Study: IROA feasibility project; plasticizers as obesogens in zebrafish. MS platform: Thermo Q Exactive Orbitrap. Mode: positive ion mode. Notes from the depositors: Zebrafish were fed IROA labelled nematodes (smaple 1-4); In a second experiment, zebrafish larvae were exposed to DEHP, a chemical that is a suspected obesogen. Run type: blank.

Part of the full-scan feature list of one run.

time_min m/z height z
1.15 103.061 1.8e4 -
1.19 115.029 1.8e4 -
1.20 103.526 1.9e4 -
1.21 142.962 4.6e4 -
1.25 99.526 2.7e4 -
1.28 90.504 3.3e4 -
1.28 99.513 2.8e4 -
1.29 102.535 4.0e4 -
1.31 129.055 1.6e4 -
1.34 103.061 1.9e4 -
1.36 79.520 7.1e4 -
1.40 82.537 1.1e5 -
1.46 102.535 3.5e4 -
1.46 124.097 1.7e4 -
1.46 107.070 2.1e4 -
1.48 102.535 3.8e4 -
1.49 103.061 1.6e4 -
1.53 119.045 2.1e4 -
1.54 79.520 7.6e4 -
1.55 82.537 8.7e4 -
1.55 129.055 1.8e4 -
1.57 103.061 1.7e4 -
1.57 132.040 1.6e4 -
1.59 103.061 1.7e4 -
1.59 125.965 2.0e4 -
1.63 102.021 2.4e4 -
1.67 79.520 7.6e4 -
1.67 81.014 4.6e4 -
1.67 104.523 2.7e4 -
1.67 93.015 1.6e4 -
1.68 127.076 1.9e4 -
1.70 82.022 2.2e4 -
1.73 89.071 3.0e4 -
1.74 142.959 2.0e4 -
1.77 130.050 5.0e4 -
1.79 97.526 2.1e4 -
1.80 79.520 7.0e4 -
1.80 102.535 2.8e4 -
1.84 103.061 1.8e4 -
1.86 90.504 3.0e4 -
1.88 112.039 1.6e4 -
1.91 102.535 2.8e4 -
1.92 103.061 1.8e4 -
1.97 102.535 4.2e4 -
1.97 102.021 2.5e4 -
1.97 104.523 2.3e4 -
1.97 93.015 1.8e4 -
1.97 79.516 1.7e4 -
2.00 85.028 3.3e4 -
2.00 125.965 1.9e4 -
2.04 75.026 4.9e4 -
2.04 93.036 4.9e4 -
2.04 104.519 3.0e4 -
2.05 117.052 2.0e4 -
2.06 79.520 7.3e4 -
2.08 102.535 3.5e4 -
2.08 100.533 2.4e4 -
2.08 104.523 2.0e4 -
2.08 103.061 1.9e4 -
2.08 93.015 1.9e4 -
2.11 213.978 2.4e4 -
2.13 102.535 3.3e4 -
2.16 79.520 7.6e4 -
2.18 103.061 1.8e4 -
2.23 102.535 2.4e4 -
2.23 125.965 2.0e4 -
2.26 84.081 6.7e4 1
2.37 102.535 2.6e4 -
2.38 99.526 2.5e4 -
2.40 102.535 2.8e4 -
2.40 175.090 2.1e4 -
2.47 102.535 3.0e4 -
2.50 102.535 2.7e4 -
2.51 79.520 7.5e4 -
2.52 82.022 1.7e4 -
2.53 142.959 2.6e4 -
2.53 181.987 1.6e4 -
2.54 88.525 1.0e5 -
2.54 93.015 2.9e4 -
2.54 104.523 2.7e4 -
2.54 80.016 2.0e4 -
2.56 102.535 3.2e4 -
2.57 125.965 1.8e4 -
2.62 103.061 2.2e4 -
2.63 81.014 4.4e4 -
2.64 102.535 3.1e4 -
2.64 104.523 2.9e4 -
2.64 90.504 2.9e4 -
2.64 102.021 2.6e4 -
2.64 93.015 2.6e4 -
2.64 125.965 2.0e4 -
2.70 187.964 2.0e4 -
2.72 117.055 2.1e4 -
2.73 99.526 1.9e4 -
2.74 82.022 2.0e4 -
2.79 97.028 7.2e4 -
2.80 95.031 1.7e4 -
2.82 157.973 9.6e4 -
2.82 89.025 2.1e4 -
2.83 125.965 1.8e4 -
